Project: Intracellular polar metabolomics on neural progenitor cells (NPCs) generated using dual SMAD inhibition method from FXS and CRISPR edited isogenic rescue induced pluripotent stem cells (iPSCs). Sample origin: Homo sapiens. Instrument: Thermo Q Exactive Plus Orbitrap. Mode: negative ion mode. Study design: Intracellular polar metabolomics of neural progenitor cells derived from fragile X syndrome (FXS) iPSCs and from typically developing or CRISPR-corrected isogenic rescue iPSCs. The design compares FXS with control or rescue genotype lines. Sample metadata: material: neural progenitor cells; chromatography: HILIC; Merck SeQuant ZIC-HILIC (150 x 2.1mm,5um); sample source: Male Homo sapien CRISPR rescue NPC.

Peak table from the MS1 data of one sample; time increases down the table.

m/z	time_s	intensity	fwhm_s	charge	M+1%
361.118	515	7.6e4	14	-	-
242.104	515	7.5e4	10	-	-
77.968	516	4.9e5	67	-	-
337.078	516	2.6e5	10	1	35
151.039	516	1.5e5	10	-	-
91.039	516	1.0e5	6	-	-
250.093	516	7.6e4	7	-	-
78.958	517	8.5e5	4	-	-
129.018	517	7.8e5	14	-	-
171.077	517	1.9e5	51	-	-
130.040	517	1.7e5	6	-	-
521.133	517	1.6e5	7	-	-
215.051	517	1.5e5	13	-	-
202.003	517	1.5e5	11	-	-
475.099	517	1.1e5	7	1	32
306.111	517	8.2e4	6	-	-
396.114	517	8.1e4	8	-	-
129.031	519	7.1e5	17	-	-
168.027	519	6.5e5	11	-	-
174.026	519	5.8e5	14	-	-
120.065	519	5.1e5	77	-	-
186.025	519	4.9e5	11	-	-
174.053	519	4.2e5	6	-	-
78.965	519	4.1e5	64	-	-
111.007	519	3.6e5	14	-	-
177.040	519	1.8e5	20	-	-
97.180	519	1.5e5	8	-	-
137.023	519	1.3e5	20	-	-
70.028	519	9.9e4	8	-	-
307.115	519	7.9e4	3	-	-
468.129	519	3.2e5	11	1	20
147.042	520	4.4e5	11	-	-
73.028	520	4.2e5	13	-	-
315.081	520	2.9e5	7	1	11
315.068	520	2.4e5	7	-	-
343.063	520	1.3e5	4	-	-
331.046	520	1.1e5	6	-	-
343.076	520	1.3e5	8	1	15
116.045	522	3.5e5	11	-	-
116.070	522	2.1e5	95	-	-
282.252	522	1.1e5	31	-	-
330.115	522	7.4e4	8	-	-
146.038	523	6.3e5	4	-	-
196.022	523	1.6e5	8	-	-
139.039	523	1.2e5	57	-	-
371.071	523	1.2e5	11	1	13
257.091	523	8.8e4	8	-	-
329.112	523	5.6e5	8	-	-
351.094	523	8.6e4	10	1	12
174.052	524	5.1e5	13	-	-
174.056	524	5.0e5	7	-	-
174.022	524	3.7e5	10	-	-
97.181	524	1.2e5	11	-	-
489.143	524	1.0e5	14	1	17
123.992	526	1.9e5	10	-	-
278.046	526	1.3e5	12	-	-
249.055	526	1.2e5	4	-	-
365.125	526	1.1e5	8	1	8
357.107	526	1.0e5	7	-	-
299.113	526	9.2e4	8	-	-
267.072	526	9.0e4	4	-	-
548.192	527	3.0e5	8	1	16
136.949	527	2.1e5	14	-	-
218.035	527	1.1e5	8	-	-
445.091	527	8.3e4	7	1	9
228.064	529	5.5e5	13	1	8
134.034	529	2.1e5	10	-	-
427.125	529	1.6e5	8	-	-
226.048	529	1.2e5	11	-	-
210.078	529	1.2e5	16	-	-
243.075	529	1.2e5	7	-	-
138.019	529	1.2e5	50	-	-
74.989	529	8.6e4	7	-	-
315.096	529	7.7e4	7	-	-
160.060	530	5.1e5	14	-	-
167.034	530	1.6e5	16	-	-
133.026	530	1.5e5	10	-	-
98.035	530	9.8e4	17	-	-
246.063	530	9.2e4	7	-	-
98.973	531	1.7e5	13	-	-
174.066	531	1.1e5	7	-	-
154.011	531	8.2e4	6	-	-
78.955	531	7.4e4	11	-	-
300.049	533	5.9e5	12	-	-
90.970	533	3.4e5	72	-	-
195.016	533	1.5e5	10	-	-
136.039	533	1.2e5	9	-	-
137.023	533	1.1e5	50	-	-
163.049	533	9.9e4	13	-	-
153.055	533	9.0e4	36	-	-
91.029	534	5.1e5	10	-	-
136.051	534	3.9e5	13	-	-
107.024	534	2.9e5	13	-	-
149.045	534	2.1e5	27	-	-
97.039	534	1.4e5	11	-	-
196.008	534	1.3e5	9	-	-
205.960	534	1.3e5	6	-	-
190.073	534	1.3e5	6	-	-
213.089	534	1.2e5	10	-	-
113.034	534	1.2e5	17	-	-
